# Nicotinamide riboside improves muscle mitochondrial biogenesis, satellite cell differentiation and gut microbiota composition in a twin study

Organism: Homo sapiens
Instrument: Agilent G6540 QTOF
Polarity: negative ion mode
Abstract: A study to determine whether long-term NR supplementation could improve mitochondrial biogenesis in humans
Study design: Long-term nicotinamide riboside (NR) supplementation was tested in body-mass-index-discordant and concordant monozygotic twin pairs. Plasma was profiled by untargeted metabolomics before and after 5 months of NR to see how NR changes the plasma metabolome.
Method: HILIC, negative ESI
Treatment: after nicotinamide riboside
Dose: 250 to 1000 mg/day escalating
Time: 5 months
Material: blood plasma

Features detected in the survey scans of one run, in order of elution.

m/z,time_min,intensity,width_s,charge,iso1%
378.995,4.50,8.5e2,35,-,-
556.990,4.50,8.4e2,4,-,-
402.990,4.50,8.1e2,13,-,-
638.993,4.50,8.0e2,4,-,-
567.006,4.50,7.9e2,7,-,-
372.996,4.51,1.2e3,11,-,-
530.994,4.51,9.1e2,7,-,-
307.000,4.51,9.0e2,5,-,-
514.993,4.51,8.9e2,6,-,-
623.001,4.51,8.1e2,14,-,-
746.997,4.51,8.0e2,29,-,-
468.994,4.52,9.4e2,12,-,-
400.990,4.52,9.2e2,5,-,-
300.992,4.52,8.5e2,7,-,-
259.001,4.52,8.4e2,10,-,-
663.005,4.52,8.3e2,7,-,-
384.998,4.52,7.9e2,7,-,-
649.000,4.52,7.6e2,4,-,-
218.989,4.53,1.1e3,9,-,-
406.996,4.53,1.0e3,29,-,-
288.994,4.53,9.7e2,4,-,-
559.000,4.53,8.1e2,14,-,-
354.990,4.53,7.9e2,4,-,-
430.995,4.53,7.6e2,10,-,-
314.992,4.54,9.2e2,4,-,-
552.993,4.54,8.6e2,9,-,-
570.995,4.54,8.4e2,22,-,-
428.990,4.54,8.3e2,7,-,-
672.997,4.54,8.1e2,10,-,-
426.995,4.54,7.8e2,9,-,-
480.996,4.55,1.0e3,5,-,-
438.998,4.55,1.0e3,6,-,-
432.994,4.55,8.4e2,6,-,-
446.990,4.55,8.3e2,3,-,-
536.997,4.55,7.6e2,4,-,-
413.002,4.56,7.7e2,4,-,-
962.827,4.58,9.4e2,11,-,-
1030.816,4.64,9.6e2,9,-,-
114.990,4.64,8.1e2,3,-,-
1404.748,4.66,8.8e2,8,1,35
1166.791,4.66,8.7e2,10,-,-
1540.724,4.66,7.7e2,7,-,-
826.851,4.68,1.1e3,7,-,-
1336.760,4.68,1.0e3,9,-,-
622.997,4.68,8.8e2,10,-,-
758.865,4.69,9.8e2,4,-,-
894.840,4.69,9.0e2,10,-,-
1098.803,4.69,8.6e2,9,-,-
396.991,4.70,8.4e2,21,-,-
358.994,4.73,9.4e2,7,-,-
434.992,4.73,8.3e2,4,-,-
587.007,4.75,8.3e2,4,-,-
250.995,4.76,9.8e2,12,-,-
440.997,4.76,9.0e2,9,-,-
324.992,4.76,7.9e2,16,-,-
450.996,4.76,7.4e2,9,-,-
268.986,4.77,1.1e3,2,-,-
356.999,4.77,8.3e2,5,-,-
508.989,4.77,7.5e2,18,-,-
602.993,4.78,8.8e2,10,-,-
420.998,4.78,8.3e2,3,-,-
564.991,4.78,8.1e2,18,-,-
218.988,4.79,1.1e3,13,-,-
348.991,4.79,8.8e2,2,-,-
452.999,4.80,8.9e2,7,-,-
644.993,4.80,8.3e2,9,-,-
344.986,4.80,7.9e2,10,-,-
470.994,4.81,8.0e2,7,-,-
548.991,4.81,7.6e2,5,1,56
524.993,4.81,7.5e2,6,-,-
358.999,4.82,1.0e3,4,-,-
314.988,4.82,9.0e2,11,-,-
394.982,4.83,9.4e2,9,-,-
406.993,4.83,8.4e2,10,-,-
660.993,4.83,8.4e2,4,-,-
482.995,4.83,8.1e2,4,-,-
348.996,4.83,7.5e2,7,-,-
262.993,4.84,7.7e2,19,-,-
230.986,4.86,9.6e2,5,-,-
732.995,4.86,8.5e2,10,-,-
180.987,4.86,8.4e2,7,-,-
441.002,4.87,8.9e2,6,-,-
292.987,4.88,8.5e2,10,-,-
486.998,4.88,8.2e2,4,-,-
134.865,4.88,7.5e2,6,-,-
408.993,4.89,9.9e2,19,-,-
464.999,4.89,9.9e2,40,-,-
280.984,4.89,7.9e2,11,-,-
614.999,4.91,8.0e2,50,-,-
747.004,4.92,8.2e2,13,-,-
485.001,4.92,7.8e2,15,-,-
434.994,4.93,7.9e2,10,-,-
595.002,4.93,7.9e2,7,-,-
495.001,4.93,7.6e2,8,-,-
672.992,4.93,7.6e2,22,-,-
518.991,4.93,7.5e2,7,-,-
386.991,4.94,8.9e2,15,-,-
470.996,4.94,8.2e2,8,-,-
268.987,4.95,9.5e2,10,-,-
388.990,4.95,9.2e2,10,-,-
406.990,4.95,8.6e2,7,-,-
340.996,4.95,8.4e2,7,-,-
705.000,4.95,7.5e2,24,-,-
296.996,4.96,7.4e2,5,-,-
585.003,4.97,7.7e2,9,-,-
694.997,4.97,7.6e2,13,-,-
432.998,4.98,1.0e3,12,-,-
314.992,4.98,7.9e2,20,-,-
482.996,4.98,7.7e2,6,-,-
318.985,4.99,9.7e2,23,-,-
556.995,4.99,7.6e2,11,-,-
206.103,5.00,1.1e3,2,-,-
448.999,5.00,9.8e2,7,-,-
341.002,5.00,9.0e2,9,-,-
366.990,5.00,8.6e2,10,-,-
504.998,5.00,8.2e2,6,-,-
528.996,5.00,8.1e2,21,-,-
542.997,5.00,8.0e2,14,-,-
519.001,5.00,7.9e2,12,-,-
842.992,5.00,7.4e2,10,-,-
384.996,5.01,1.1e3,6,-,-
480.992,5.01,9.0e2,9,-,-
438.998,5.01,8.9e2,17,-,-
479.001,5.01,8.2e2,4,-,-
430.996,5.01,8.2e2,7,-,-
538.994,5.01,7.9e2,7,-,-
687.002,5.01,7.8e2,46,-,-
568.998,5.01,7.5e2,2,-,-
356.994,5.02,1.1e3,12,-,-
406.996,5.02,1.0e3,16,-,-
502.995,5.02,9.7e2,20,-,-
645.004,5.02,9.0e2,8,-,-
307.000,5.02,9.0e2,15,-,-
722.995,5.02,8.8e2,9,-,-
467.003,5.02,8.5e2,4,-,-
471.005,5.02,8.2e2,4,-,-
615.010,5.02,8.0e2,6,-,-
725.006,5.02,8.0e2,6,-,-
598.999,5.02,7.9e2,18,-,-
462.993,5.02,7.8e2,21,-,-
373.006,5.02,7.6e2,6,-,-
597.007,5.02,7.5e2,3,-,-
468.993,5.03,1.1e3,10,-,-
622.999,5.03,8.8e2,22,-,-
610.999,5.03,8.4e2,22,-,-
637.004,5.03,8.3e2,19,-,-
322.994,5.03,7.8e2,15,-,-
485.003,5.03,7.6e2,4,-,-
259.001,5.04,8.8e2,10,-,-
390.998,5.04,8.6e2,4,-,-
680.994,5.04,8.4e2,6,-,-
392.992,5.04,8.3e2,12,-,-
605.000,5.04,8.3e2,12,-,-
515.002,5.04,8.3e2,9,-,-
544.992,5.04,8.2e2,9,-,-
536.997,5.04,7.7e2,9,-,-
532.995,5.04,7.5e2,7,-,-
418.995,5.05,8.9e2,14,-,-
586.995,5.05,8.0e2,7,-,-
665.000,5.05,7.6e2,9,-,-
540.996,5.06,7.9e2,12,-,-
661.003,5.06,7.6e2,13,-,-
512.999,5.07,9.1e2,34,-,-
487.000,5.07,7.6e2,13,-,-
316.986,5.09,8.3e2,4,-,-
602.999,5.09,8.1e2,25,-,-
782.997,5.09,7.6e2,9,-,-
584.994,5.10,8.3e2,9,-,-
506.996,5.10,7.9e2,11,-,-
242.988,5.10,7.5e2,11,-,-
484.996,5.10,7.5e2,8,-,-
268.987,5.11,1.1e3,33,-,-
482.992,5.11,8.2e2,4,-,-
388.992,5.11,8.1e2,2,-,-
444.999,5.11,7.5e2,3,-,-
594.998,5.12,8.5e2,12,-,-
511.000,5.12,7.7e2,10,-,-
494.985,5.13,8.6e2,7,-,-
324.992,5.14,9.7e2,2,-,-
759.001,5.14,8.0e2,10,-,-
424.986,5.14,7.5e2,4,-,-
520.996,5.15,1.0e3,6,-,-
585.002,5.15,8.8e2,8,-,-
352.993,5.15,7.7e2,8,-,-
690.996,5.15,7.5e2,13,-,-
733.002,5.15,7.5e2,10,-,-
418.995,5.16,9.4e2,7,-,-
483.002,5.16,9.3e2,4,-,-
580.994,5.16,8.2e2,23,-,-
704.994,5.16,8.1e2,10,-,-
282.998,5.16,8.0e2,6,-,-
442.994,5.16,7.7e2,24,-,-
533.000,5.18,8.1e2,21,-,-
154.975,5.18,8.1e2,7,-,-
841.005,5.18,7.9e2,11,-,-
180.989,5.19,1.1e3,25,-,-
430.995,5.19,9.0e2,6,-,-
456.998,5.19,7.6e2,6,-,-
677.003,5.19,7.5e2,7,-,-
400.997,5.20,9.9e2,17,-,-
